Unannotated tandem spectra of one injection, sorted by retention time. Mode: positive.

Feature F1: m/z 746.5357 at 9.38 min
744.8487 [452]
679.4698 [515]
621.4224 [567]
563.3832 [795]
505.3394 [775]
447.2998 [1000]
389.2543 [832]
331.2137 [475]
175.1341 [573]
117.0919 [619]

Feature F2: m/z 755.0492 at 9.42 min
737.5060 [606]
679.4637 [1000]
621.4235 [614]
563.3792 [786]
505.3410 [569]
447.3010 [726]
389.2572 [587]
371.2449 [478]
175.1375 [431]
117.0920 [428]

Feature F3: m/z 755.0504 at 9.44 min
737.5136 [600]
621.4251 [771]
563.3813 [922]
505.3373 [668]
503.3265 [578]
447.2984 [1000]
389.2458 [632]
186.1255 [594]
157.1040 [578]
117.0943 [777]

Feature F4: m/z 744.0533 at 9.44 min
679.4705 [435]
621.4252 [683]
563.3851 [869]
505.3411 [789]
447.2985 [1000]
445.2818 [388]
389.2542 [747]
175.1348 [482]
117.0932 [820]
115.0769 [593]

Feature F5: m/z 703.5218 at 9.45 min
699.9689 [86]
401.3595 [91]
385.3318 [61]
384.3308 [78]
366.1385 [100]
365.1423 [1000]
175.1329 [125]
157.1250 [102]
117.0917 [91]
115.0790 [64]

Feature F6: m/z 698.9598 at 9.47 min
698.9594 [1000]
676.4505 [88]
675.9581 [75]
675.4606 [110]
384.3306 [91]
117.0933 [73]
115.0754 [54]
87.0461 [104]

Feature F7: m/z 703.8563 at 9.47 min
701.5151 [52]
401.3549 [53]
384.3282 [66]
366.1458 [179]
365.1400 [1000]
175.1354 [152]
157.1252 [84]
117.0940 [127]
115.0780 [124]
87.0458 [70]

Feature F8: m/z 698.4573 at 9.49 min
698.4596 [1000]
675.9580 [64]
675.4587 [56]
401.3575 [67]
384.3271 [86]
117.0940 [49]

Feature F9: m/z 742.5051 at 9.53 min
742.5018 [1000]
563.3765 [55]
505.3471 [77]
503.3283 [63]
447.3028 [59]
445.2826 [47]
389.2572 [44]
387.2352 [56]
117.0922 [78]
115.0761 [100]

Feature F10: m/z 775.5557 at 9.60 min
737.5063 [522]
679.4676 [657]
621.4258 [919]
563.3812 [746]
505.3405 [974]
447.2982 [1000]
389.2551 [823]
186.1261 [442]
175.1345 [585]
117.0924 [663]

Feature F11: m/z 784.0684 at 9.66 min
737.5046 [460]
725.8400 [745]
725.5027 [901]
679.4742 [467]
621.4260 [799]
505.3454 [1000]
389.2566 [777]
175.1341 [540]
117.0918 [595]
115.0806 [496]

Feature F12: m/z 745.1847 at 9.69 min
745.1851 [1000]
738.5151 [30]
526.3512 [25]
447.2979 [48]
438.2973 [29]
232.1138 [38]
157.1249 [26]
117.0919 [25]
99.0832 [24]
87.0469 [28]

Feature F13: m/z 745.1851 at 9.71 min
745.1848 [1000]
737.5093 [29]
583.9004 [25]
554.3634 [29]
525.3615 [30]
447.3050 [26]
438.2900 [27]
389.2622 [25]
175.1342 [32]
117.0915 [45]

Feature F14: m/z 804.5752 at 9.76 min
745.1855 [459]
679.4655 [644]
621.4246 [612]
563.3792 [701]
505.3392 [711]
447.2966 [1000]
389.2566 [567]
233.1765 [432]
175.1359 [634]
117.0920 [776]

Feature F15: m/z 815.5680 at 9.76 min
815.5664 [1000]
679.4707 [13]
621.4303 [11]
563.3837 [19]
505.3359 [13]
447.3015 [18]
389.2557 [14]
337.1066 [13]
215.1469 [15]
157.1052 [13]

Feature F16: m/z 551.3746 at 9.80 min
551.3767 [1000]
249.0689 [67]
247.0504 [57]
232.1124 [71]
209.0296 [47]
204.0946 [79]
174.0723 [119]

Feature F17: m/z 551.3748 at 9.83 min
551.3761 [1000]
549.3380 [66]
307.1068 [72]
282.2845 [61]
262.1359 [68]
261.1359 [97]
232.1148 [70]
209.0293 [88]
203.0888 [83]
174.0689 [85]

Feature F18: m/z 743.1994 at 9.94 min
737.5060 [524]
679.4674 [424]
563.3813 [486]
496.3366 [910]
438.7936 [483]
438.2880 [747]
380.2421 [465]
262.2570 [1000]
233.1767 [438]
175.1333 [611]

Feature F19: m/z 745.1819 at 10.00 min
745.1840 [1000]
737.5151 [34]
679.4708 [28]
505.3452 [30]
496.3312 [54]
467.3163 [27]
447.2963 [44]
438.2908 [33]
262.2528 [41]
117.0945 [27]

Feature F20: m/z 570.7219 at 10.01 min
570.7231 [1000]
539.2776 [29]
337.1113 [33]
249.0631 [35]
233.1147 [31]
232.1149 [37]
203.0933 [40]
175.0693 [31]
174.0742 [59]
155.0771 [28]

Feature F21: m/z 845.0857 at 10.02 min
845.0887 [1000]
843.5826 [138]
796.5535 [17]
737.5078 [16]
679.4618 [14]
621.4218 [19]
563.3790 [13]
505.3345 [27]
233.1774 [14]
215.1481 [12]

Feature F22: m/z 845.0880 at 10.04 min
845.0891 [1000]
843.5781 [130]
737.4956 [17]
621.4247 [20]
563.3832 [27]
505.3428 [13]
447.2971 [21]
175.1341 [20]
117.0928 [17]
115.0779 [13]

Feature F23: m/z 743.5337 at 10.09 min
621.4222 [631]
525.3559 [894]
467.3142 [711]
447.2995 [578]
438.2926 [600]
409.2630 [626]
233.1857 [626]
232.1182 [636]
157.1085 [649]
117.0955 [1000]

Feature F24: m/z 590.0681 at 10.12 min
590.0684 [1000]
232.1145 [67]
203.0958 [62]

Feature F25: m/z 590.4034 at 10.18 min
590.4023 [1000]
447.2971 [18]
389.2456 [18]
307.1102 [15]
261.1298 [21]
232.1147 [28]
204.0939 [16]
203.0960 [29]
174.0704 [18]
155.0804 [15]

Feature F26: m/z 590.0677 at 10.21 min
590.0690 [1000]
505.3442 [19]
447.2944 [13]
389.2577 [14]
261.1351 [14]
249.0644 [14]
233.1105 [15]
204.0948 [13]
203.0940 [27]
174.0720 [23]

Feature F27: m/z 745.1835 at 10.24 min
745.1810 [1000]
496.3336 [61]
467.8229 [35]
467.3161 [39]
447.2962 [43]
409.2716 [49]
351.2277 [34]
233.1763 [51]
175.1343 [80]
117.0915 [66]

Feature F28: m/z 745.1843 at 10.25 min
745.1830 [1000]
612.4229 [44]
525.3574 [68]
496.3344 [43]
467.3096 [45]
438.2902 [51]
175.1318 [56]
117.0916 [77]
115.0741 [48]
108.0845 [53]

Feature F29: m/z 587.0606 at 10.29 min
558.0234 [1000]
438.2917 [472]
261.1377 [481]
232.1115 [375]
203.0935 [403]
175.0734 [398]
174.0759 [968]
154.0538 [361]
117.0937 [556]

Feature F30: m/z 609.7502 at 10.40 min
609.7498 [1000]
563.3826 [25]
505.3415 [19]
447.2962 [17]
409.2741 [15]
389.2546 [21]
249.0662 [18]
204.0920 [17]
203.0953 [20]
174.0719 [18]

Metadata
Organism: Homo sapiens
Mass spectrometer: maXis
Preparation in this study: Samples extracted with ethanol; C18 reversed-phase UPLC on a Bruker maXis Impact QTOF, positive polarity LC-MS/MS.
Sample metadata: clinical group: healthy late preterm infant; method: C18 RP-UPLC maXis Impact positive mode; material: skin swab
